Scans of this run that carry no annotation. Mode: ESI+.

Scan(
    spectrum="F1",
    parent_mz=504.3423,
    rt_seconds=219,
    Mz=np.array([133.088, 177.114, 459.281, 193.067, 176.109, 460.288, 504.338, 195.064, 147.118, 221.139, 150.093, 261.165, 143.119, 415.249, 134.088, 219.084, 195.120, 483.239, 254.150, 159.108, 178.109, 308.140]),
    height=np.array([100, 64, 48, 32, 27, 23, 23, 20, 17, 17, 16, 15, 15, 14, 14, 13, 13, 13, 13, 12, 11, 11])
)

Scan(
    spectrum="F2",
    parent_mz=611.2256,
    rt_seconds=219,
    Mz=np.array([497.231, 498.235, 277.099, 453.204, 233.072, 303.113, 321.125, 499.234, 251.082, 207.054, 409.177, 347.145, 189.046, 611.225]),
    height=np.array([100, 28, 17, 16, 11, 10, 10, 8, 7, 6, 6, 6, 4, 4])
)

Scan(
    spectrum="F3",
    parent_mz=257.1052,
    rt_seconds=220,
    Mz=np.array([205.018, 138.033, 160.991, 179.002, 249.044, 116.965, 147.039, 160.048, 158.975, 132.959, 202.997, 231.032, 247.030, 187.006, 206.024, 100.969, 176.988, 180.004, 134.974, 223.028, 162.986, 248.034]),
    height=np.array([100, 80, 62, 50, 49, 43, 39, 35, 27, 21, 16, 16, 16, 12, 12, 10, 10, 10, 10, 10, 10, 10])
)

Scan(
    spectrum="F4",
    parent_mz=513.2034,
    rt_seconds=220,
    Mz=np.array([511.214, 513.207, 469.176, 136.075, 293.070, 425.152, 381.127, 229.158, 249.129, 249.044, 205.018, 233.071, 426.147, 129.102, 337.093, 424.141, 214.122, 157.136, 382.122, 156.012, 215.138, 407.150]),
    height=np.array([100, 98, 49, 45, 41, 39, 37, 35, 29, 29, 28, 27, 26, 26, 25, 24, 24, 23, 23, 22, 22, 21])
)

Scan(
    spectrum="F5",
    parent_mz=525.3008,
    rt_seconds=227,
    Mz=np.array([525.302, 271.134, 249.120, 272.136]),
    height=np.array([100, 8, 1, 1])
)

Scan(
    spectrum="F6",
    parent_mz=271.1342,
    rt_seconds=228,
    Mz=np.array([233.072, 145.019, 189.046, 163.030, 207.057, 161.067, 249.121, 271.134, 251.083, 183.080, 227.106, 139.053, 100.993, 152.061, 205.094, 174.075, 218.102, 196.087, 181.040, 234.076, 126.046, 259.088]),
    height=np.array([100, 82, 72, 56, 54, 52, 48, 48, 45, 35, 28, 27, 26, 16, 14, 13, 12, 10, 10, 9, 9, 8])
)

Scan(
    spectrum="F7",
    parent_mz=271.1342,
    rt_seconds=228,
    Mz=np.array([233.073, 189.046, 145.020, 207.056, 271.134, 161.067, 163.030, 251.084, 249.121, 100.994, 139.054, 227.108, 183.080, 205.094, 181.039, 196.089, 174.074, 152.063, 124.994, 215.062, 190.048, 148.061]),
    height=np.array([100, 78, 78, 62, 56, 50, 50, 43, 42, 32, 29, 27, 26, 17, 17, 15, 15, 11, 9, 9, 9, 8])
)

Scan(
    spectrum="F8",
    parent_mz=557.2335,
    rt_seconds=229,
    Mz=np.array([557.233, 249.044, 513.204, 469.184, 425.152, 337.100, 293.071, 136.076, 468.171, 248.037, 380.119, 205.018, 514.211, 555.232, 214.092, 179.003, 451.168, 215.140, 283.100, 336.087, 381.128, 275.056]),
    height=np.array([100, 36, 28, 23, 21, 18, 18, 16, 12, 11, 10, 10, 10, 8, 7, 6, 6, 6, 6, 6, 6, 6])
)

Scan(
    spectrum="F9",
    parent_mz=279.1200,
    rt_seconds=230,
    Mz=np.array([138.034, 205.019, 147.040, 179.003, 249.045, 160.991, 160.048, 116.965, 182.059, 231.033, 158.976, 203.005, 132.962, 206.023, 176.988, 100.971, 125.026, 134.977, 207.019, 159.052, 180.006, 250.046]),
    height=np.array([100, 97, 59, 57, 47, 39, 32, 31, 26, 24, 21, 17, 15, 15, 13, 13, 12, 10, 10, 9, 9, 9])
)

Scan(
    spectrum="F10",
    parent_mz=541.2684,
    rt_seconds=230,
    Mz=np.array([541.270, 539.275, 481.268, 215.139, 229.156, 482.270]),
    height=np.array([100, 42, 4, 2, 2, 2])
)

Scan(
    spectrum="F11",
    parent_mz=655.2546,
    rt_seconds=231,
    Mz=np.array([541.260, 542.265, 497.234, 277.099, 543.287, 655.253, 485.249, 321.126, 544.294, 347.143, 557.227, 453.212, 498.239, 365.155, 251.085, 541.336, 233.072, 303.114, 563.230, 561.304, 410.185, 259.084]),
    height=np.array([100, 25, 22, 18, 15, 12, 9, 9, 9, 8, 7, 6, 6, 6, 6, 5, 5, 5, 5, 4, 4, 4])
)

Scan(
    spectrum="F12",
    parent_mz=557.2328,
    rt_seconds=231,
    Mz=np.array([555.243, 557.232, 215.141, 513.202, 229.156, 249.045, 243.134, 120.080, 293.072, 514.213, 425.152, 280.141, 414.161, 343.206, 231.098, 396.942, 201.123, 229.124, 249.128, 357.212, 216.146, 205.021]),
    height=np.array([100, 68, 41, 26, 25, 22, 19, 19, 18, 17, 15, 15, 15, 15, 14, 14, 13, 12, 12, 12, 12, 11])
)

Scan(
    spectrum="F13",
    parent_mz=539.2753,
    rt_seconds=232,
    Mz=np.array([539.275, 481.268, 482.274, 483.273]),
    height=np.array([100, 17, 5, 1])
)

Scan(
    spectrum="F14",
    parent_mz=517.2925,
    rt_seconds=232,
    Mz=np.array([133.088, 177.115, 503.312, 103.041, 221.141, 131.072, 175.099, 265.168, 89.064]),
    height=np.array([100, 58, 26, 20, 16, 7, 6, 5, 5])
)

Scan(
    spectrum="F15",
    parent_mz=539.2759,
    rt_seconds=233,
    Mz=np.array([539.276, 481.270, 482.272, 129.104, 227.181, 483.269]),
    height=np.array([100, 19, 4, 1, 1, 1])
)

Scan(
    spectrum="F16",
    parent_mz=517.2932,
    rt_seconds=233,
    Mz=np.array([133.088, 177.115, 503.316, 221.141, 103.041, 131.073, 327.209, 175.100, 283.178, 459.285, 415.261, 265.168]),
    height=np.array([100, 64, 30, 12, 10, 6, 6, 5, 5, 5, 5, 4])
)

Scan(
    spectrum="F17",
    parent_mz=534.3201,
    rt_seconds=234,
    Mz=np.array([103.042, 133.087, 177.113, 131.074, 191.095, 207.125, 147.070, 517.304, 136.079, 271.128, 235.120, 518.296, 147.120, 175.098, 150.092, 272.148, 481.267, 176.107, 221.143, 281.152, 323.174, 185.164]),
    height=np.array([100, 74, 42, 25, 22, 21, 19, 18, 16, 16, 16, 16, 15, 15, 14, 14, 14, 14, 14, 14, 14, 13])
)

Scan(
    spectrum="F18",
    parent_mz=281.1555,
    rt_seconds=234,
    Mz=np.array([147.043, 138.034, 205.019, 160.992, 249.044, 272.149, 157.992, 179.002, 116.964, 160.051, 265.062, 120.084, 204.017, 243.045, 119.089, 100.972, 231.038, 134.979, 150.091, 138.085, 147.117, 184.111]),
    height=np.array([100, 83, 77, 63, 57, 54, 52, 51, 47, 38, 25, 22, 21, 20, 20, 20, 19, 18, 18, 18, 17, 17])
)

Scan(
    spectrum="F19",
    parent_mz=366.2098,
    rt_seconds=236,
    Mz=np.array([207.116, 120.084, 162.095, 144.083, 208.120, 216.094, 258.164, 136.081, 134.096, 297.158, 304.175, 237.130, 346.692, 245.089, 334.121, 201.153, 133.106, 280.146, 279.175, 364.182, 239.083, 255.150]),
    height=np.array([100, 80, 37, 28, 18, 13, 12, 12, 11, 11, 10, 10, 9, 9, 9, 9, 9, 9, 9, 8, 8, 8])
)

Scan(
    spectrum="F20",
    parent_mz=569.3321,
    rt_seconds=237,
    Mz=np.array([569.334, 293.150, 293.652, 294.152]),
    height=np.array([100, 6, 3, 1])
)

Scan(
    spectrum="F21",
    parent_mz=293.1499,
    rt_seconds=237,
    Mz=np.array([293.150, 233.074, 189.048, 145.020, 277.102, 207.058, 271.135, 251.085, 161.068, 163.032, 205.095, 196.090, 249.122, 174.076, 183.081, 139.055, 100.994, 218.103, 227.109, 152.063, 234.078, 278.105]),
    height=np.array([100, 91, 66, 59, 58, 57, 49, 48, 40, 38, 27, 26, 23, 23, 21, 19, 17, 15, 12, 12, 12, 9])
)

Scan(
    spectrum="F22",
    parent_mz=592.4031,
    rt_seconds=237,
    Mz=np.array([133.089, 177.115, 592.404, 547.342, 195.065, 571.301, 193.069, 175.058, 221.143, 263.112, 178.121, 548.346, 572.307, 353.229, 131.077, 196.073, 265.173, 415.266, 459.294, 293.148, 283.178, 309.200]),
    height=np.array([100, 78, 72, 44, 37, 32, 23, 16, 15, 14, 14, 13, 13, 12, 11, 10, 10, 10, 9, 8, 8, 7])
)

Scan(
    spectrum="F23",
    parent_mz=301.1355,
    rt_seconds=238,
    Mz=np.array([205.020, 138.036, 249.047, 147.041, 160.048, 179.004, 160.992, 293.075, 116.966, 182.062, 231.035, 158.977, 203.005, 275.061, 125.030, 139.039, 132.960, 206.022, 100.971, 137.038, 294.075, 207.021]),
    height=np.array([100, 96, 73, 70, 47, 43, 40, 37, 36, 34, 30, 15, 14, 12, 12, 12, 12, 11, 10, 9, 8, 8])
)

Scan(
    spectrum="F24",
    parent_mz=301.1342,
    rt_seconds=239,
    Mz=np.array([138.035, 205.019, 147.040, 249.046, 179.003, 160.993, 160.049, 293.070, 116.966, 182.062, 132.961, 204.011, 231.034, 125.028, 176.987, 187.009, 137.035, 139.035, 275.058, 223.029, 203.004, 158.976]),
    height=np.array([100, 72, 58, 54, 46, 44, 43, 31, 28, 17, 17, 16, 16, 15, 14, 13, 12, 12, 12, 11, 11, 11])
)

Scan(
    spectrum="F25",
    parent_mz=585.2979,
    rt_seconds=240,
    Mz=np.array([585.298, 583.303, 525.296, 203.106, 293.155, 231.095, 321.120, 120.083, 284.207, 303.126, 229.155, 435.228, 367.698, 462.128, 343.185, 167.083, 222.115, 365.179, 365.665, 253.114, 355.253, 408.853]),
    height=np.array([100, 22, 5, 2, 2, 1, 1, 1, 1, 1, 1, 1, 1, 1, 1, 1, 1, 1, 1, 1, 1, 1])
)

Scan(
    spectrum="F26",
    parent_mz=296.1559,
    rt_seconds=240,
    Mz=np.array([145.020, 111.043, 233.071, 189.046, 277.097, 294.151, 251.080, 161.066, 190.048, 207.052, 234.076, 149.042, 139.054, 183.085, 100.994, 169.000, 252.086, 193.067, 228.110, 237.063, 195.087, 208.062]),
    height=np.array([100, 68, 67, 65, 52, 52, 44, 44, 43, 41, 37, 37, 36, 36, 35, 34, 33, 32, 31, 29, 29, 28])
)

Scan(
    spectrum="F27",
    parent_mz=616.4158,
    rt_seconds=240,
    Mz=np.array([258.189, 173.136, 261.164, 598.405, 235.148, 176.110, 150.094, 287.180, 209.132, 343.242, 202.126, 259.191, 513.349, 599.408, 124.079, 346.219, 428.298, 372.233, 174.138, 344.246, 262.167, 614.346]),
    height=np.array([100, 80, 62, 47, 43, 41, 38, 33, 31, 25, 24, 20, 18, 18, 17, 16, 15, 11, 11, 11, 11, 9])
)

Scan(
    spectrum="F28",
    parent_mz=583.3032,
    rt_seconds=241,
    Mz=np.array([583.304, 525.295, 526.299, 327.682, 541.246]),
    height=np.array([100, 12, 2, 1, 1])
)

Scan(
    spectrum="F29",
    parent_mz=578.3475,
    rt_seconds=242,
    Mz=np.array([133.088, 103.041, 177.115, 235.121, 147.068, 348.171, 191.093, 131.072, 175.099, 561.313, 562.318, 327.689, 163.099, 219.135, 336.686, 102.059, 207.126, 205.103, 309.198, 316.133, 104.041, 265.169]),
    height=np.array([100, 97, 48, 28, 27, 23, 21, 17, 17, 15, 15, 14, 13, 13, 12, 11, 11, 10, 10, 10, 10, 10])
)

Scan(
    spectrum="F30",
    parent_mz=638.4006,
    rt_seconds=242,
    Mz=np.array([638.400, 569.326, 635.391, 635.896, 327.685, 636.393, 570.327]),
    height=np.array([100, 3, 2, 1, 1, 1, 1])
)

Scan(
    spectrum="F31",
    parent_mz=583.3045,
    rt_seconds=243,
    Mz=np.array([583.304, 525.298, 526.299, 201.125, 580.370, 171.119, 327.684, 143.117, 251.081, 483.257, 579.869, 166.061, 193.136, 200.136, 305.156, 272.159, 215.145, 343.241, 380.675, 481.255, 288.235, 527.304]),
    height=np.array([100, 17, 4, 2, 1, 1, 1, 1, 1, 1, 1, 1, 1, 1, 1, 1, 1, 1, 1, 1, 1, 1])
)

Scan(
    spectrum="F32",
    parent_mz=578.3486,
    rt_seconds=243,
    Mz=np.array([133.088, 103.041, 147.068, 251.154, 173.128, 104.045, 177.115, 336.689, 110.072, 129.105, 578.344, 178.118, 327.689, 120.083, 348.165, 265.167, 279.146, 275.082, 561.325, 175.102, 185.170, 263.112]),
    height=np.array([100, 60, 36, 33, 25, 24, 22, 20, 18, 18, 18, 18, 17, 17, 17, 16, 16, 16, 16, 15, 15, 15])
)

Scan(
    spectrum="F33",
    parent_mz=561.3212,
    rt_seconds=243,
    Mz=np.array([133.089, 177.116, 547.342, 221.144, 215.143, 503.318, 175.099, 134.091, 103.041, 548.344, 265.171, 219.128, 131.074]),
    height=np.array([100, 60, 28, 11, 10, 8, 7, 6, 5, 5, 5, 4, 4])
)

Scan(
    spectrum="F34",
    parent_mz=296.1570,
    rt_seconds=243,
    Mz=np.array([233.071, 278.111, 209.064, 145.021, 189.046, 163.033, 259.091, 271.145, 133.090, 135.082, 233.112, 197.091, 183.077, 175.083, 162.064, 149.036, 207.058, 152.092, 150.102, 220.094, 250.130, 251.083]),
    height=np.array([100, 99, 93, 89, 72, 71, 70, 70, 61, 60, 59, 59, 58, 57, 55, 55, 54, 53, 52, 52, 52, 51])
)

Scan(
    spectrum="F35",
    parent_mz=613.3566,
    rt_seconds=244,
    Mz=np.array([613.359, 258.190, 173.136, 598.409, 235.148, 261.166]),
    height=np.array([100, 1, 1, 1, 1, 1])
)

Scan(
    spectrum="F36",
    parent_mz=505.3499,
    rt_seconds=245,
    Mz=np.array([147.120, 232.174, 150.095, 176.111, 235.150, 487.339, 124.079, 261.164, 209.134, 148.124, 317.229, 233.177, 98.063, 402.282, 488.342, 105.073, 177.114, 262.168, 119.088, 151.099, 210.135, 505.346]),
    height=np.array([100, 88, 77, 55, 39, 34, 31, 29, 21, 16, 15, 12, 11, 11, 10, 8, 8, 7, 6, 5, 5, 5])
)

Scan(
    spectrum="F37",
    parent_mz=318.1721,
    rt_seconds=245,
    Mz=np.array([315.665, 207.060, 233.075, 189.047, 277.101, 163.032, 145.020, 255.081, 234.077, 316.167, 237.067, 161.069, 251.085, 190.049, 235.079, 175.059, 169.004, 142.986, 164.032, 126.049, 183.080, 111.043]),
    height=np.array([100, 81, 69, 61, 60, 51, 49, 36, 36, 34, 33, 32, 31, 25, 24, 24, 23, 23, 21, 20, 20, 20])
)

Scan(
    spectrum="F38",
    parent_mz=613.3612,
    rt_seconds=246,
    Mz=np.array([613.363, 315.164, 315.666]),
    height=np.array([100, 3, 1])
)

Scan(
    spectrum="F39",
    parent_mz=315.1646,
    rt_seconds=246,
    Mz=np.array([315.165, 233.075, 189.048, 145.021, 207.060, 277.103, 251.085, 293.150, 163.031, 161.068, 196.090, 271.136, 240.118, 174.076, 183.083, 218.103, 259.093, 100.995, 249.123, 139.055, 152.063, 205.096]),
    height=np.array([100, 91, 70, 68, 62, 60, 43, 39, 39, 35, 26, 22, 21, 21, 20, 19, 16, 15, 14, 14, 12, 11])
)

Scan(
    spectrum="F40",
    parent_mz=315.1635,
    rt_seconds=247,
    Mz=np.array([233.075, 315.164, 189.047, 145.021, 207.058, 277.102, 251.086, 161.068, 293.150, 163.032, 183.082, 196.089, 174.075, 100.994, 139.055, 218.103, 271.135, 227.110, 249.122, 152.063, 205.096, 234.075]),
    height=np.array([100, 99, 80, 78, 62, 55, 45, 41, 40, 34, 25, 24, 24, 23, 19, 18, 18, 15, 15, 13, 12, 12])
)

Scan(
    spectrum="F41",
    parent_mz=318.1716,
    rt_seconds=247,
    Mz=np.array([315.666, 233.075, 207.058, 234.079, 277.101, 189.048, 145.021, 316.165, 161.068, 251.085, 294.155, 177.117, 183.081, 208.063, 197.095, 316.664, 174.083, 126.044, 279.099, 120.050, 278.099, 281.092]),
    height=np.array([100, 48, 45, 41, 40, 40, 30, 30, 29, 27, 24, 23, 20, 20, 19, 19, 16, 15, 15, 15, 15, 14])
)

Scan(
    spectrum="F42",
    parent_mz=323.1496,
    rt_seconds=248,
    Mz=np.array([138.036, 205.019, 147.041, 160.048, 249.049, 179.004, 293.072, 116.967, 182.063, 231.034, 160.994, 279.082, 204.012, 250.049, 137.036, 248.042, 204.076, 203.025, 159.052, 132.963, 139.037, 134.978]),
    height=np.array([100, 95, 63, 53, 53, 40, 30, 29, 24, 20, 19, 18, 17, 16, 15, 14, 14, 13, 12, 12, 12, 12])
)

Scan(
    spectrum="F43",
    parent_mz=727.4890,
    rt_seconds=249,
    Mz=np.array([284.206, 709.478, 261.165, 235.148, 199.152, 287.181, 313.198, 369.258, 209.132, 454.315, 624.424, 176.110, 710.482, 285.210, 346.219, 150.095, 288.184, 539.372, 372.236, 124.078, 314.200, 540.369]),
    height=np.array([100, 92, 47, 46, 45, 44, 38, 28, 26, 24, 24, 23, 23, 19, 19, 19, 18, 17, 15, 14, 12, 12])
)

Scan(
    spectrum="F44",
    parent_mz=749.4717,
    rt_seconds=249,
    Mz=np.array([749.473, 613.351, 614.351, 383.229, 244.130, 747.401, 646.322, 383.711, 330.187, 177.116, 214.121, 394.187, 615.358, 357.225, 450.234, 746.444, 383.261, 746.366, 155.070, 746.464, 747.484, 746.969]),
    height=np.array([100, 5, 2, 1, 1, 1, 1, 1, 1, 1, 1, 1, 1, 1, 1, 1, 1, 1, 1, 1, 1, 1])
)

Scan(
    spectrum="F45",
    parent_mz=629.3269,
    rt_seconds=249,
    Mz=np.array([627.333, 629.330, 569.327]),
    height=np.array([100, 30, 9])
)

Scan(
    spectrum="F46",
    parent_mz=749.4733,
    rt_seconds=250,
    Mz=np.array([749.473, 613.354, 614.352, 747.467, 383.221, 746.962, 244.146, 746.469, 613.432]),
    height=np.array([100, 2, 2, 1, 1, 1, 1, 1, 1])
)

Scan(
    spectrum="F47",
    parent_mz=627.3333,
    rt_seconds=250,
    Mz=np.array([627.333, 569.326, 570.333, 374.215, 383.227, 215.139, 383.728, 120.083, 625.292, 331.175, 183.114, 228.136, 388.240, 281.202, 308.037, 235.130, 296.686, 384.724, 495.876, 243.118, 533.810, 130.072]),
    height=np.array([100, 8, 2, 1, 1, 1, 1, 1, 1, 1, 1, 1, 1, 1, 1, 1, 1, 1, 1, 1, 1, 1])
)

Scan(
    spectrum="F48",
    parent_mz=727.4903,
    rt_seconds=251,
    Mz=np.array([709.478, 284.205, 261.165, 235.148, 710.482, 287.181, 199.153, 624.424, 313.195, 209.132, 539.368, 346.220, 369.262, 285.211, 202.127, 150.095, 454.315, 372.236, 176.111, 124.080, 727.487, 320.201]),
    height=np.array([100, 92, 67, 60, 50, 49, 40, 35, 34, 33, 31, 28, 27, 27, 25, 24, 24, 22, 21, 16, 16, 15])
)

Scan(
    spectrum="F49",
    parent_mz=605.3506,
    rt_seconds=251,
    Mz=np.array([133.089, 177.116, 591.369, 221.144, 175.100, 547.336, 309.195, 371.234, 117.093, 134.092, 103.043, 265.171, 397.250, 131.076, 229.160]),
    height=np.array([100, 61, 27, 12, 7, 7, 7, 6, 6, 6, 5, 4, 4, 4, 4])
)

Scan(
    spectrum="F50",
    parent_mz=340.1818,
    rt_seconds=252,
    Mz=np.array([337.675, 338.177, 233.072, 251.085, 189.046, 277.098, 145.019, 315.662, 207.055, 340.181, 168.999, 316.162, 278.102, 234.075, 163.031, 321.124, 196.089, 161.068, 235.077, 100.994, 177.115, 193.065]),
    height=np.array([100, 65, 62, 43, 38, 38, 37, 33, 33, 29, 25, 25, 24, 23, 22, 19, 19, 16, 16, 16, 16, 16])
)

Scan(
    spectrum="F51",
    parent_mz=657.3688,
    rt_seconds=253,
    Mz=np.array([657.370, 337.168]),
    height=np.array([100, 1])
)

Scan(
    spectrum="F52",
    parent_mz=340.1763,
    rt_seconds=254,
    Mz=np.array([337.667, 340.175, 145.018, 207.051, 338.171, 315.657, 233.069, 189.043, 316.159, 100.991, 277.094, 133.086, 218.097, 278.098, 337.170, 163.028, 177.113, 174.071, 315.146, 251.079, 190.046, 168.999]),
    height=np.array([100, 76, 69, 61, 54, 50, 45, 42, 37, 33, 33, 32, 29, 28, 25, 24, 24, 23, 22, 22, 22, 21])
)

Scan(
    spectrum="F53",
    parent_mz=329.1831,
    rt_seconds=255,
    Mz=np.array([133.085, 327.675, 177.111, 285.153, 189.082, 102.067, 219.080, 287.143, 166.082, 201.123, 217.104, 319.167, 144.072, 135.096, 193.069, 286.154, 199.090, 158.065, 188.091, 173.074, 164.066, 257.115]),
    height=np.array([100, 62, 58, 37, 26, 24, 22, 22, 20, 19, 19, 19, 17, 16, 16, 15, 14, 14, 14, 14, 13, 13])
)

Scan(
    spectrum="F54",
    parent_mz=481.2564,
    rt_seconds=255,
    Mz=np.array([481.255, 479.239, 129.104, 120.081, 244.164, 328.169, 424.209, 233.152, 200.099, 384.208, 198.126, 182.080, 187.102, 159.093, 176.104, 199.107, 283.197, 359.117, 368.115, 125.095, 285.151, 383.212]),
    height=np.array([100, 24, 14, 13, 12, 11, 11, 10, 10, 10, 10, 10, 10, 9, 9, 9, 9, 8, 7, 7, 7, 7])
)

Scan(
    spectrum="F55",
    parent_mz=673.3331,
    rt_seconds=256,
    Mz=np.array([673.332, 671.339, 215.135, 613.333, 438.743, 439.253, 197.123, 629.297, 347.152, 493.766, 316.179, 670.245, 243.132, 217.134, 383.209, 136.079, 187.074, 467.722]),
    height=np.array([100, 45, 7, 4, 4, 4, 4, 3, 3, 2, 2, 2, 2, 2, 2, 2, 2, 2])
)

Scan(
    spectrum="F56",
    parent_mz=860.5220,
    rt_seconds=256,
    Mz=np.array([860.522, 438.745, 858.492, 439.256, 398.276, 210.154, 657.360, 822.560, 303.166, 839.546, 841.416, 137.096, 526.675, 620.202]),
    height=np.array([100, 2, 1, 1, 1, 1, 1, 1, 1, 1, 1, 1, 1, 1])
)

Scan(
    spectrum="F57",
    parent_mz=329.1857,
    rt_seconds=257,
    Mz=np.array([285.156, 133.086, 327.675, 199.122, 165.080, 199.093, 200.100, 177.112, 189.079, 222.143, 149.061, 155.066, 157.132, 144.076, 153.820, 164.072, 278.157, 174.056, 201.110, 257.115, 120.089, 131.039]),
    height=np.array([100, 93, 74, 68, 58, 56, 55, 53, 45, 44, 40, 38, 37, 36, 35, 34, 34, 34, 34, 33, 33, 32])
)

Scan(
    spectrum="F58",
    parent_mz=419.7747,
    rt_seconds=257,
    Mz=np.array([198.137, 255.158, 176.106, 202.122, 150.091, 261.159, 157.098, 200.127, 124.076, 170.106, 242.152, 225.163, 287.175, 235.144, 98.061, 209.126, 213.134, 310.214, 241.166, 144.091, 138.091, 228.138]),
    height=np.array([100, 42, 35, 30, 30, 25, 23, 23, 22, 20, 19, 19, 19, 16, 14, 14, 14, 13, 12, 12, 12, 11])
)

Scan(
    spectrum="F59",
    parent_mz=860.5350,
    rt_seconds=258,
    Mz=np.array([860.535, 858.539, 438.754, 439.256, 858.472, 821.543, 446.241, 446.730, 530.243, 110.082, 745.915, 858.013, 116.078, 519.197, 845.895, 440.261, 494.782, 575.762, 858.486, 494.280, 682.487, 495.296]),
    height=np.array([100, 1, 1, 1, 1, 1, 1, 1, 1, 1, 1, 1, 1, 1, 1, 1, 1, 1, 1, 1, 1, 1])
)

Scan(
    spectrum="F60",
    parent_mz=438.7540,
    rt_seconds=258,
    Mz=np.array([438.754, 429.749, 387.224, 430.249, 136.077, 430.755, 359.189, 344.691, 120.085, 387.721, 236.118, 316.660, 396.227, 189.085, 249.131, 345.195, 260.135, 257.125, 264.153, 235.114, 339.662, 268.126]),
    height=np.array([100, 49, 30, 23, 13, 11, 11, 10, 9, 8, 7, 6, 6, 6, 5, 5, 5, 5, 5, 5, 5, 5])
)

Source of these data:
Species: Homo sapiens
Instrument: maXis
Study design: MS/MS data were collected from human stool samples in a time course study.
Method: maXis instrument, MS/MS
Material: stool
Title: Human Stool Study from Human Stool
